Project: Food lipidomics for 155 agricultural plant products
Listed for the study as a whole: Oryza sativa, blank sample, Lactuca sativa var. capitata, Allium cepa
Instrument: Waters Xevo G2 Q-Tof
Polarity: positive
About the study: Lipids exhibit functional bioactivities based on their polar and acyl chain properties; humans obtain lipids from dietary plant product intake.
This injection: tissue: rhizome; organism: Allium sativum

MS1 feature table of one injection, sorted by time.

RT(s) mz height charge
351 654.6345 9.2e2 -
351 151.1235 3.9e2 -
351 676.6140 2.3e2 -
352 655.6637 2.4e2 -
352 858.6231 2.3e2 -
352 169.1342 8.0e2 -
352 190.9576 7.7e2 -
352 831.6887 6.9e2 1
352 199.1732 3.1e2 -
352 188.9595 9.2e2 -
352 758.5874 8.8e2 -
352 171.1493 7.2e2 -
352 137.1098 2.4e2 -
353 655.6410 5.3e2 -
353 836.6395 5.2e2 -
353 654.6126 4.9e2 -
353 392.2929 3.4e2 -
353 183.1525 2.5e2 -
353 427.3890 7.0e2 -
353 835.6371 4.4e2 -
353 338.3431 3.6e2 -
353 301.2168 4.7e2 -
354 760.2200 6.4e2 -
354 759.2523 3.1e2 -
354 854.7203 2.9e2 -
354 142.1238 4.4e2 -
354 784.5840 4.4e2 -
354 149.9330 9.1e2 -
354 872.6267 4.0e2 -
354 241.1985 3.7e2 -
354 155.1155 3.1e2 -
354 688.6170 2.5e2 -
354 139.1241 2.5e2 -
354 823.6518 2.4e2 -
354 195.1256 2.3e2 -
354 926.7345 7.2e2 -
354 873.6792 3.3e2 -
354 428.3883 2.9e2 -
354 766.6457 2.6e2 -
354 697.4861 2.4e2 -
355 668.6286 2.9e2 -
355 842.6709 5.4e2 -
355 782.6103 3.5e2 -
355 392.2945 3.2e2 -
355 149.0243 6.5e2 -
355 831.6961 4.2e2 -
355 167.0352 3.3e2 -
355 758.2255 8.5e2 3
356 854.7096 8.0e2 1
356 928.7487 4.6e2 -
356 398.3855 3.7e2 -
357 169.1375 8.2e2 -
357 667.6233 7.9e2 -
357 884.7351 7.8e2 -
357 137.1069 3.7e2 -
357 760.5714 3.4e2 -
357 927.7571 2.9e2 -
357 668.6579 2.8e2 -
357 878.6320 3.8e2 -
357 909.7356 2.4e2 -
358 783.5721 8.4e2 -
358 338.3439 7.3e2 -
358 899.7504 7.1e2 1
358 927.7806 3.8e2 -
358 872.7189 2.7e2 -
359 870.7147 5.5e2 -
359 860.7347 4.3e2 -
359 338.3519 3.8e2 -
359 899.7786 2.6e2 -
359 980.7640 3.4e2 -
360 783.5597 4.7e2 -
360 914.7303 2.4e2 -
360 927.7282 3.0e2 -
360 398.3899 2.5e2 -
361 912.7052 6.9e2 -
361 169.1349 6.4e2 -
361 183.1493 4.2e2 -
361 401.2898 4.0e2 -
361 575.4987 3.9e2 -
361 846.6963 3.1e2 -
361 129.0954 3.0e2 -
361 968.7410 2.4e2 -
361 714.4988 6.4e2 1
361 884.7221 4.7e2 -
361 832.6993 3.9e2 -
361 151.1253 3.6e2 -
361 209.0850 3.0e2 -
361 997.7922 2.5e2 -
361 695.4619 2.4e2 -
361 383.3680 8.8e2 -
361 147.9299 7.0e2 -
361 384.3629 5.3e2 -
361 251.1808 5.1e2 -
361 155.1198 3.0e2 -
361 785.5927 4.4e2 -
361 701.2535 3.8e2 -
361 207.1614 2.5e2 -
362 301.2167 6.4e2 -
362 392.2888 4.6e2 -
362 833.6961 3.4e2 -
362 1004.8060 3.4e2 -
362 968.7756 2.9e2 -
362 1005.7587 2.5e2 -
362 913.7110 7.6e2 -
362 860.7321 5.5e2 -
362 760.5757 4.8e2 1
362 209.1514 2.8e2 -
362 576.5202 2.5e2 -
362 139.1266 2.4e2 -
362 700.2588 6.1e2 -
362 967.7664 2.6e2 -
363 149.9316 8.6e2 -
363 699.2519 6.4e2 -
363 427.3817 3.9e2 -
363 825.6467 2.6e2 -
363 279.1588 4.8e2 -
363 783.5943 4.2e2 -
363 1007.7317 2.8e2 -
363 829.6650 8.7e2 -
363 151.1215 3.9e2 -
363 784.5779 3.9e2 -
363 371.3111 2.4e2 -
364 690.5042 8.6e2 -
364 926.7558 4.5e2 1
364 666.6016 4.1e2 -
364 861.6948 4.8e2 -
364 156.1461 3.6e2 -
364 167.0329 4.9e2 -
364 926.7198 3.6e2 -
364 151.1253 3.1e2 -
364 155.1197 2.8e2 -
365 169.1335 9.1e2 -
365 856.6723 6.8e2 -
365 823.6377 4.3e2 -
365 896.7154 2.9e2 1
365 1003.7698 2.7e2 -
365 782.5613 7.5e2 1
365 872.6482 2.6e2 -
365 158.1559 2.4e2 -
365 691.5144 3.9e2 -
365 927.7426 3.4e2 -
366 128.1090 5.4e2 -
366 816.6534 3.9e2 -
366 952.7980 3.2e2 -
366 279.1557 3.0e2 -
366 183.1532 5.6e2 -
366 844.7150 4.0e2 -
366 845.7014 2.8e2 -
366 1059.7643 7.6e2 -
366 690.5304 2.8e2 -
366 209.0807 2.8e2 -
366 910.7329 6.7e2 -
366 759.5729 4.8e2 -
366 697.4741 2.8e2 -
367 1060.7513 8.7e2 -
367 188.9619 8.0e2 -
367 926.7538 5.2e2 -
367 128.1031 3.2e2 -
367 125.1058 2.6e2 -
367 171.1466 7.7e2 -
367 934.7569 3.4e2 -
367 926.7372 2.9e2 -
367 142.1195 2.4e2 -
367 153.1255 2.3e2 -
367 782.5724 8.1e2 -
367 427.3721 4.0e2 -
367 301.2096 3.8e2 -
367 691.5282 3.6e2 -
367 691.4798 3.3e2 -
367 784.5891 3.2e2 -
368 780.5538 4.7e2 -
368 911.7596 4.9e2 -
368 1096.8329 4.7e2 -
368 897.7150 2.4e2 -
368 874.6232 2.4e2 -
369 698.6637 2.9e2 -
369 873.6293 2.3e2 -
369 690.4963 8.4e2 -
369 760.5863 3.7e2 -
370 902.7536 7.0e2 -
370 853.6333 6.4e2 1
370 906.6919 3.5e2 -
370 697.4732 3.1e2 -
370 921.7498 2.6e2 -
370 910.7483 6.4e2 -
370 888.7129 5.9e2 -
370 889.7595 3.9e2 -
370 904.7340 3.4e2 -
370 1056.8009 3.3e2 -
370 836.7024 3.2e2 -
370 848.7076 2.8e2 -
371 680.6483 7.8e2 -
371 690.5070 7.6e2 -
371 783.5711 4.8e2 -
371 816.6598 2.5e2 -
371 169.1301 7.8e2 -
371 715.4888 4.9e2 -
371 907.7355 4.5e2 -
371 681.6693 3.5e2 -
372 903.7465 8.1e2 1
